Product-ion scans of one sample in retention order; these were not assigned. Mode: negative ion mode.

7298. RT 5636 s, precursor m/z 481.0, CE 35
strong (>30%): 169.0 281.1 331.1 462.5 463.4
medium (5-30%): 218.9 230.9 233.1 269.0 325.5 419.9 435.1 436.2 437.4 445.0 449.5 464.2
weak (<5%): 242.0 282.2 323.3 424.6 434.5 466.3

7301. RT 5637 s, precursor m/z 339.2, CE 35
strong (>30%): 183.1 321.3
medium (5-30%): 184.0 275.2 295.2 321.9 323.4
weak (<5%): 197.1 271.3 311.4 339.3

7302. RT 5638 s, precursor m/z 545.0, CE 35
strong (>30%): 481.1
medium (5-30%): 499.3 501.1 508.4 526.3

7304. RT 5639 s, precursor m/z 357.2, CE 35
strong (>30%): 339.3
medium (5-30%): 187.2 201.1 215.0 257.2 285.1 341.4
weak (<5%): 271.3 299.2 315.4

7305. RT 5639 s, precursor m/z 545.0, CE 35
strong (>30%): 481.1
medium (5-30%): 498.7

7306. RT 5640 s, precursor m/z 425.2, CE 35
strong (>30%): 406.9 407.5
medium (5-30%): 173.0 212.9 327.7 331.1 340.4 357.2 357.8 363.4 379.5 381.4 382.2 383.2 389.5 395.3 397.3 405.1 408.5
weak (<5%): 249.2 277.2 279.3 341.3 355.3 365.3 371.4

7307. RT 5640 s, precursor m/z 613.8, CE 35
strong (>30%): 595.9
medium (5-30%): 229.5 273.0 280.8 293.2 301.5 324.1 333.1 405.3 407.3 424.3 441.9 459.4 465.8 475.3 509.5 526.1 535.8 538.2 539.5 553.6 567.0 568.2 570.2 577.5 601.4
weak (<5%): 253.4 555.3

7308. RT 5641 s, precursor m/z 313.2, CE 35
strong (>30%): 251.4 295.2
medium (5-30%): 184.8 186.1 239.3 241.4 253.2 267.2 269.4 297.3
weak (<5%): 183.1 270.3

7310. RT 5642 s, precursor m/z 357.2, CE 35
strong (>30%): 339.3
medium (5-30%): 187.1 215.1 229.2 243.2 285.4 299.3 313.2 323.4 341.3
weak (<5%): 173.1 297.2 340.2

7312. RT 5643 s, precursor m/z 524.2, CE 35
strong (>30%): 478.3
medium (5-30%): 479.7 480.5 505.7 506.4

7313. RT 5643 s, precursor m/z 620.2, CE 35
strong (>30%): 574.1
medium (5-30%): 524.4 569.2 583.2 602.0 604.1 610.7
weak (<5%): 506.5 507.7 523.7 526.0 574.9 576.3 609.5

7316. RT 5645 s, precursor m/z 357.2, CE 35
strong (>30%): 339.2
medium (5-30%): 285.2 323.4 341.3
weak (<5%): 229.2 313.2

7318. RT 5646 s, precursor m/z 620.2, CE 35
strong (>30%): 574.2
medium (5-30%): 284.9 289.9 311.1 316.9 321.1 337.1 488.4 524.2 560.1 576.4 584.4 591.4 592.3 601.4 602.1
weak (<5%): 455.0 558.2

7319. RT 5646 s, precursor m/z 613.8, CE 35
strong (>30%): 454.2 535.4 539.3 551.9 553.5 568.4 569.4 572.1 586.9 595.5 596.8 604.9
medium (5-30%): 207.1 229.2 241.8 267.1 283.0 285.0 359.1 372.5 424.4 467.6 523.5 545.2 559.0 575.5 586.0 614.0

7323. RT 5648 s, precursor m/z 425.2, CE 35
strong (>30%): 381.3 407.4
medium (5-30%): 259.3 325.4 327.4 329.2 353.4 361.6 363.2 364.7 365.5 366.4 379.1 385.0 387.3 390.0 405.3 406.8 408.3
weak (<5%): 285.4 331.2

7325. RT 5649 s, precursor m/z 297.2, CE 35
strong (>30%): 183.1 253.3 279.2
medium (5-30%): 184.0 195.2 197.0 223.1 225.2 235.2 237.2 261.8 265.3 281.3 297.3
weak (<5%): 198.1 214.3 254.3 255.1 280.4

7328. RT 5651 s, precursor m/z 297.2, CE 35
strong (>30%): 183.0 253.3 279.2
medium (5-30%): 184.0 197.0 198.0 225.3 233.3 254.2 262.0 280.9 297.2
weak (<5%): 209.1

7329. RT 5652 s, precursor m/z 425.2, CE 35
strong (>30%): 407.2
medium (5-30%): 200.1 251.3 273.3 321.6 327.5 334.6 339.6 351.3 353.3 357.4 365.3 379.7 381.2 387.1 389.4 393.4 397.2 405.2 408.0 409.9
weak (<5%): 341.0 363.6

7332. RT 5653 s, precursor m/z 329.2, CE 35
strong (>30%): 311.3
medium (5-30%): 235.3 249.2 267.3 285.2 293.4 313.3
weak (<5%): 271.1

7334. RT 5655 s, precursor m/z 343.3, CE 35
strong (>30%): 325.3
medium (5-30%): 311.3
weak (<5%): 327.0

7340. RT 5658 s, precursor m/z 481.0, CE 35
strong (>30%): 168.9 281.1 331.1
medium (5-30%): 219.1 231.1 400.5 419.5 434.4 436.5 445.1 462.6 463.5 471.6
weak (<5%): 228.0 332.3 369.0 481.1

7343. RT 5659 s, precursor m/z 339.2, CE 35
strong (>30%): 183.0 321.3 323.3
medium (5-30%): 170.1 184.0 197.0 245.2 271.3 295.2 322.1 339.2
weak (<5%): 275.3

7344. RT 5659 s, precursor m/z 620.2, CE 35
strong (>30%): 574.2
medium (5-30%): 243.9 290.0 521.4 524.1 573.5 576.2 601.7 602.5
weak (<5%): 321.2 488.4 542.1

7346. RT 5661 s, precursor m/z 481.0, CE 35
strong (>30%): 169.0 219.0 281.0 331.0
medium (5-30%): 268.9 407.3 434.4 437.4 445.4 462.3 463.3 464.3

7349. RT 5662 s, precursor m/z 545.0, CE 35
strong (>30%): 481.0
medium (5-30%): 527.5

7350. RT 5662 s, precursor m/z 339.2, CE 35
strong (>30%): 183.0 321.3
medium (5-30%): 170.0 184.1 271.3 275.4 322.4 323.3
weak (<5%): 197.1 198.2 245.2 295.4 339.3

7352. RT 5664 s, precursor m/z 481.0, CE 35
strong (>30%): 169.0 281.0 331.1
medium (5-30%): 219.1 231.0 420.9 434.3 436.2 437.4 444.4 445.4 462.3 463.3

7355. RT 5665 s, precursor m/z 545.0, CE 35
strong (>30%): 481.1

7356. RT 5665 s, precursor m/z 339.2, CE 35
strong (>30%): 183.0 321.3
medium (5-30%): 170.0 184.1 271.4 311.2 322.0 323.3 339.1
weak (<5%): 197.1

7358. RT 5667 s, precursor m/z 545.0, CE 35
strong (>30%): 481.1
weak (<5%): 527.1

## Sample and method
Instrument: LTQ-FT (Thermo Fisher Scientific)
Run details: blank or medium control
Dataset: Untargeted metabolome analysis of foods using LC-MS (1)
